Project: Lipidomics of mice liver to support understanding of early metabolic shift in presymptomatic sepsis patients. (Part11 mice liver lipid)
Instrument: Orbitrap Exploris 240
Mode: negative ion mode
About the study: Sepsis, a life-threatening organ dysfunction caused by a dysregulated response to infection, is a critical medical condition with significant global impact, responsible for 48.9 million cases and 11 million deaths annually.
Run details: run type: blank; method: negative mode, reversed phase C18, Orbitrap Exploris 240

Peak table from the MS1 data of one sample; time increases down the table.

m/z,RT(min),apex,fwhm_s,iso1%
303.940,15.73,3.6e4,8,-
607.774,15.73,3.3e4,3,-
724.802,15.75,4.7e4,14,-
648.851,15.75,3.3e4,9,-
875.588,15.75,3.3e4,5,-
537.858,15.75,2.7e4,12,-
786.773,15.76,3.2e4,3,-
717.784,15.77,3.0e4,7,-
557.834,15.77,2.4e4,4,-
793.802,15.78,3.3e4,19,-
422.896,15.78,2.9e4,7,-
731.831,15.78,2.7e4,14,-
878.667,15.78,2.7e4,4,-
482.870,15.78,2.6e4,17,-
264.935,15.79,3.9e4,5,-
404.882,15.79,3.6e4,50,-
873.611,15.79,3.6e4,26,-
203.941,15.79,2.8e4,37,-
233.155,15.80,3.7e4,13,-
204.957,15.80,3.2e4,22,-
355.158,15.81,3.4e4,24,-
390.892,15.81,2.9e4,14,-
774.804,15.81,2.9e4,9,-
515.898,15.81,2.6e4,17,-
569.847,15.81,2.6e4,5,-
455.864,15.81,2.5e4,5,-
461.881,15.82,2.6e4,17,-
772.798,15.83,4.3e4,7,-
721.800,15.83,3.8e4,8,-
334.897,15.83,3.2e4,28,-
550.857,15.83,3.0e4,5,-
342.947,15.83,2.8e4,14,-
661.840,15.83,2.5e4,13,-
725.815,15.84,4.4e4,26,-
702.878,15.84,3.9e4,18,-
368.905,15.84,3.0e4,32,-
227.493,15.86,2.8e4,6,-
414.912,15.86,2.7e4,5,-
449.855,15.86,2.6e4,7,-
614.896,15.86,2.5e4,7,-
809.716,15.87,4.4e4,7,-
620.844,15.87,3.5e4,74,-
651.875,15.87,2.8e4,26,-
813.731,15.87,2.7e4,8,-
305.927,15.87,2.4e4,8,-
626.796,15.88,3.4e4,7,-
227.495,15.88,2.8e4,34,-
200.940,15.88,2.5e4,29,-
792.790,15.89,4.5e4,45,-
328.904,15.89,3.0e4,7,-
274.960,15.89,2.9e4,33,-
659.827,15.89,2.5e4,7,-
710.825,15.90,4.3e4,8,-
797.744,15.90,3.5e4,8,-
764.849,15.90,2.7e4,3,-
521.914,15.90,2.7e4,28,-
696.861,15.91,3.5e4,20,-
912.789,15.91,3.4e4,32,-
786.710,15.91,3.3e4,6,-
864.728,15.91,3.2e4,7,-
222.028,15.91,2.6e4,39,-
875.588,15.93,3.4e4,12,72
631.820,15.93,2.9e4,14,-
750.806,15.93,2.8e4,11,-
206.965,15.93,2.5e4,6,-
286.922,15.94,2.6e4,14,-
520.838,15.94,2.5e4,12,-
312.875,15.95,3.1e4,154,-
383.865,15.95,2.7e4,8,-
539.787,15.96,2.9e4,9,-
501.859,15.98,2.4e4,5,-
227.967,15.99,3.9e4,60,-
219.950,15.99,3.1e4,18,-
793.803,15.99,3.1e4,12,-
688.768,15.99,2.5e4,5,-
334.939,16.00,3.2e4,24,-
390.893,16.00,2.6e4,25,-
381.868,16.01,2.4e4,8,-
840.786,16.02,2.7e4,13,-
605.844,16.03,3.3e4,31,-
766.730,16.03,2.8e4,5,-
597.857,16.03,2.6e4,5,-
834.771,16.05,3.2e4,16,-
688.832,16.05,2.5e4,24,-
860.778,16.06,3.3e4,25,-
575.862,16.06,2.9e4,18,-
316.887,16.06,2.6e4,25,-
589.901,16.07,3.0e4,11,-
324.869,16.07,3.0e4,25,-
741.861,16.07,2.8e4,24,-
243.946,16.07,2.7e4,13,-
311.934,16.07,2.6e4,24,-
788.778,16.08,3.5e4,19,-
585.829,16.08,2.8e4,18,-
756.822,16.08,2.6e4,5,-
694.783,16.11,4.0e4,27,-
295.043,16.11,2.6e4,10,-
803.832,16.12,2.6e4,11,-
774.800,16.12,2.4e4,4,-
564.820,16.13,3.7e4,54,-
